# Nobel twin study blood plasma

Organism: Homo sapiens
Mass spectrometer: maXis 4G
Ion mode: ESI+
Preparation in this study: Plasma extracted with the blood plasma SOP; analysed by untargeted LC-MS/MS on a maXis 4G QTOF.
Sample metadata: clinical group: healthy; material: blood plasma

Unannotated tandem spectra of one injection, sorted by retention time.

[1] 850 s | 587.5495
80.9465[9]; 181.0818[8]; 240.1237[8]; 299.1436[10]; 584.2260[9]; 585.2901[18]; 585.3447[19]; 585.4364[9]; 585.4589[10]; 587.5461[100]

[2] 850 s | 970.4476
146.9815[78]; 355.0700[83]; 356.0691[26]; 359.0257[39]; 371.1008[42]; 429.0913[85]; 445.1192[23]; 619.4645[27]; 802.5413[100]; 803.5385[37]

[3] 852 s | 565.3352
237.1170[3]; 281.2901[3]; 282.2764[15]; 283.2805[5]; 299.3061[3]; 305.1305[3]; 310.3119[11]; 311.3142[4]; 327.3394[3]; 565.3348[100]

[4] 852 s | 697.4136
86.0974[6]; 124.9991[9]; 184.0732[100]; 585.2879[2]; 697.4128[52]

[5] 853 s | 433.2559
153.9913[6]; 157.0851[6]; 166.0957[6]; 184.0752[8]; 190.9710[6]; 358.9057[6]; 373.2747[6]; 387.3656[5]; 431.1941[6]; 433.2552[100]

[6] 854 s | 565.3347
149.0963[4]; 282.2797[18]; 287.1207[4]; 299.3044[7]; 310.3104[15]; 311.3151[4]; 312.3162[4]; 562.3461[5]; 563.3207[5]; 565.3346[100]

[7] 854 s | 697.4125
86.0947[4]; 124.9991[5]; 184.0729[100]; 697.4149[42]

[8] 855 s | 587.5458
83.0579[10]; 97.1012[10]; 141.0880[11]; 179.0690[11]; 181.0833[9]; 184.0739[16]; 300.2903[9]; 585.2861[9]; 585.4468[9]; 587.5457[100]

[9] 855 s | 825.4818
124.9985[4]; 184.0727[100]; 185.0795[3]; 305.9833[13]; 645.4831[5]; 808.5857[5]; 810.6008[5]; 811.6063[6]; 823.6367[4]; 825.4885[7]

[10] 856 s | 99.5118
78.9979[26]; 83.9956[11]; 88.0043[43]; 91.0003[9]; 97.0083[100]; 98.0077[21]

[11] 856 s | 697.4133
86.0934[2]; 124.9989[9]; 184.0720[100]; 697.4135[47]

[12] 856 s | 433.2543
118.0875[10]; 123.0402[9]; 165.0881[17]; 171.1033[7]; 184.0810[12]; 191.0017[8]; 195.0657[8]; 430.3731[13]; 431.2484[9]; 433.2564[100]

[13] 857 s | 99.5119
83.9945[9]; 88.0046[51]; 88.1153[11]; 93.0002[16]; 93.9984[7]; 97.0094[100]; 98.0069[7]

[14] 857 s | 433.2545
99.0446[55]; 166.1045[53]; 167.0109[58]; 183.0583[70]; 197.0755[100]; 277.2195[55]; 305.9781[59]; 355.0480[59]; 430.3709[84]; 431.3789[66]

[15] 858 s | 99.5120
78.9982[14]; 83.9949[12]; 88.0033[11]; 97.0088[100]; 98.0080[27]

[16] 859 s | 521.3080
97.0650[2]; 104.1079[3]; 181.0881[2]; 195.1061[3]; 207.0046[2]; 263.1542[2]; 309.8501[2]; 409.1930[2]; 519.2366[3]; 521.3079[100]

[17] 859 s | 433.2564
143.0827[8]; 153.0229[9]; 175.0857[8]; 190.8993[8]; 221.1423[7]; 235.1001[8]; 264.1664[8]; 431.2411[9]; 431.3467[14]; 433.2516[100]

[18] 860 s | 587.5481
97.0639[12]; 123.0408[12]; 197.0823[16]; 277.2213[16]; 311.1549[13]; 487.1511[14]; 584.3793[18]; 585.2841[16]; 585.3790[22]; 587.5546[100]

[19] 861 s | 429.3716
165.0874[24]; 177.0898[14]; 205.1270[19]; 237.1172[12]; 269.1346[12]; 275.2006[17]; 363.8123[16]; 427.2295[16]; 427.3069[23]; 429.3743[100]

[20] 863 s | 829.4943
124.9988[14]; 146.9807[7]; 184.0727[100]; 185.0774[8]; 305.9780[13]; 808.5784[11]; 810.5974[11]; 811.6035[6]; 826.4966[8]; 829.4948[30]

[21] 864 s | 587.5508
101.0739[44]; 167.0533[39]; 196.8653[51]; 197.0772[53]; 235.0948[44]; 237.1023[43]; 299.1404[65]; 310.3074[52]; 585.2128[48]; 585.3012[100]

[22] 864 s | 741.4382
123.0457[5]; 164.0085[6]; 184.0715[32]; 214.1377[4]; 379.1706[4]; 491.2326[4]; 601.4642[4]; 601.5219[23]; 602.5197[8]; 741.4438[100]

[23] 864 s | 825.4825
86.0960[8]; 166.0646[5]; 184.0723[100]; 185.0745[6]; 305.9760[14]; 306.9716[5]; 808.5869[15]; 810.6021[9]; 822.6323[4]; 825.4862[11]

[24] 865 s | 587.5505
80.9490[10]; 89.0582[9]; 113.0681[9]; 115.9678[11]; 133.0977[11]; 185.9964[11]; 215.1676[9]; 299.1468[11]; 414.3422[9]; 587.5475[100]

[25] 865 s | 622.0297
209.0756[10]; 227.9246[10]; 264.2727[6]; 331.9502[7]; 540.0098[12]; 605.6002[7]; 619.2664[6]; 619.4078[8]; 619.5892[6]; 622.0302[100]

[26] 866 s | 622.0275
164.9589[7]; 227.9226[9]; 229.9213[7]; 267.9412[8]; 311.9407[9]; 475.9896[9]; 540.0034[13]; 619.4049[16]; 620.3787[10]; 622.0292[100]

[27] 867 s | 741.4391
86.0969[5]; 123.0422[5]; 184.0729[42]; 185.0768[5]; 507.2391[5]; 601.5244[16]; 602.5237[6]; 603.5442[7]; 738.5027[9]; 741.4383[100]

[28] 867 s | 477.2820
123.0430[13]; 129.0694[5]; 168.0698[7]; 193.0847[6]; 215.0480[5]; 250.1071[6]; 265.1393[5]; 365.1821[6]; 475.2115[8]; 477.2843[100]

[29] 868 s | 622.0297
246.9133[4]; 247.9271[5]; 248.9268[7]; 354.9541[5]; 477.9900[6]; 540.0153[8]; 559.0262[4]; 586.5955[5]; 619.3967[14]; 622.0287[100]

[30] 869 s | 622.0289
98.0705[5]; 193.0850[5]; 236.2424[9]; 245.9336[5]; 289.9407[7]; 329.9618[5]; 540.0080[14]; 604.6042[5]; 619.4075[7]; 622.0291[100]

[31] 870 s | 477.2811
148.9329[4]; 184.0398[4]; 217.0494[3]; 226.0818[3]; 229.1172[4]; 271.1153[8]; 289.1936[4]; 346.9682[4]; 401.2118[3]; 477.2793[100]

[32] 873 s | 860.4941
135.1139[17]; 146.9804[75]; 184.0738[28]; 597.4775[33]; 597.5224[18]; 619.4756[74]; 620.4725[33]; 743.4626[37]; 802.5353[100]; 860.4951[84]

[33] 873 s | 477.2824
107.0506[7]; 233.1172[6]; 241.0939[6]; 300.1446[8]; 353.1844[6]; 419.0898[6]; 445.8131[8]; 457.3375[7]; 458.9277[6]; 477.2834[100]

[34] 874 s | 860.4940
146.9798[84]; 184.0723[94]; 487.2182[21]; 559.5165[30]; 619.4742[100]; 620.4728[31]; 743.4657[33]; 802.5382[82]; 803.5425[46]; 860.4951[72]

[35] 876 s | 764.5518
86.0959[7]; 184.0730[100]; 185.0765[9]; 542.4924[7]; 625.5209[5]; 725.5609[16]; 726.5549[7]; 760.5841[13]; 761.5947[13]; 762.5903[7]

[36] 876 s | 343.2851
82.9446[8]; 87.1001[7]; 107.0788[7]; 124.9974[12]; 125.0923[7]; 184.0722[100]; 185.0726[7]; 249.1156[6]; 264.2679[54]; 265.2709[17]

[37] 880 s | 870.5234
86.0937[15]; 124.9989[15]; 146.9817[59]; 184.0748[100]; 524.3227[15]; 620.4723[19]; 802.5303[30]; 803.5400[28]; 827.4911[20]; 868.5242[17]

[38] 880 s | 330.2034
91.0525[20]; 124.0877[34]; 165.1130[41]; 207.1239[100]; 208.1288[11]; 218.8701[15]; 230.1391[11]; 240.2653[11]; 286.8815[11]; 330.2064[14]

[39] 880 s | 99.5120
78.9986[13]; 79.9959[5]; 83.9965[4]; 88.0042[58]; 89.0020[15]; 97.0093[100]; 98.0064[23]

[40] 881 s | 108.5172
78.9980[18]; 85.8954[8]; 85.9441[8]; 88.0037[51]; 89.0036[13]; 97.0092[100]; 98.0120[21]; 100.0133[17]; 105.0160[12]; 106.0139[42]

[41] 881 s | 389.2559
86.0952[21]; 163.0160[22]; 170.9402[21]; 184.0706[100]; 245.9249[19]; 271.1135[19]; 286.8797[49]; 290.8830[25]; 366.2366[20]; 380.7562[19]

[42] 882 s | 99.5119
78.9984[16]; 79.9962[4]; 83.9961[4]; 88.0038[66]; 89.0015[15]; 97.0093[100]; 98.0064[22]

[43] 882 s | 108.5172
77.9988[14]; 78.9982[18]; 88.0041[100]; 89.0048[12]; 94.0107[8]; 94.9570[8]; 97.0093[95]; 98.0121[58]; 100.0109[13]; 106.0168[51]

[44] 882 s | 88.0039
74.9960[14]; 76.0183[13]; 77.0014[4]; 77.9856[8]; 78.0027[13]; 78.9980[54]; 80.0012[15]; 86.0075[12]; 88.0043[100]

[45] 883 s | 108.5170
75.9437[11]; 77.9999[16]; 87.0035[60]; 88.0037[51]; 89.0000[28]; 96.0110[15]; 97.0096[100]; 98.0129[84]; 105.0213[12]; 106.0131[43]

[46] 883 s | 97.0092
77.9988[23]; 86.0058[17]; 87.0050[25]; 88.0026[100]; 95.0147[14]; 97.0103[92]

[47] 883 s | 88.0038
74.9974[79]; 75.9280[15]; 76.0176[24]; 76.9332[34]; 77.9990[37]; 78.9991[52]; 79.9957[13]; 85.0069[20]; 88.0045[100]

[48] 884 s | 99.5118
78.9993[16]; 79.9964[4]; 83.9962[4]; 87.0040[8]; 88.0040[64]; 89.0018[13]; 93.0015[2]; 96.0090[5]; 97.0089[100]; 98.0064[25]

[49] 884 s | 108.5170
78.0003[23]; 78.9973[14]; 87.0043[77]; 88.0024[38]; 95.0133[21]; 96.0091[100]; 97.0098[17]; 98.0129[45]; 105.0118[14]; 106.0143[16]

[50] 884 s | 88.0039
76.9989[10]; 77.9974[27]; 84.0024[14]; 85.0213[36]; 86.0079[16]; 88.0025[100]

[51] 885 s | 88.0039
76.9321[38]; 77.9966[34]; 82.9957[100]; 86.0060[48]

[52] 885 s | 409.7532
124.9995[14]; 162.9449[19]; 184.0725[13]; 337.2090[14]; 341.1785[100]; 342.1769[14]; 362.2628[16]; 371.2629[50]; 380.2647[13]; 409.7545[11]

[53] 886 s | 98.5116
77.9978[16]; 78.9986[6]; 86.0064[2]; 87.0038[100]; 88.0038[18]; 88.0222[3]; 95.0121[3]; 96.0087[72]; 97.0089[30]

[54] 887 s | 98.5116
77.9986[13]; 82.9973[3]; 86.0067[3]; 87.0040[100]; 88.0030[6]; 88.0221[2]; 95.0120[3]; 96.0090[80]; 97.0090[22]

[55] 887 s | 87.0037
77.0004[81]; 77.9984[35]; 84.9587[28]; 87.0038[100]

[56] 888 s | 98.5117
77.9979[20]; 82.9968[3]; 87.0038[100]; 88.0036[8]; 95.0112[3]; 96.0089[80]; 97.0089[11]

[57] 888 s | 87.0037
77.0004[100]; 80.0106[25]; 84.0140[36]; 87.0048[85]

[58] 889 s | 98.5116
77.9985[16]; 82.9963[4]; 86.0056[2]; 87.0037[100]; 88.0041[5]; 95.0114[3]; 96.0090[70]; 97.0086[8]

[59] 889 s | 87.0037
76.9993[18]; 81.9995[14]; 84.0147[11]; 87.0029[100]

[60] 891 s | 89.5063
77.9983[17]; 82.9966[3]; 86.0052[2]; 87.0037[100]
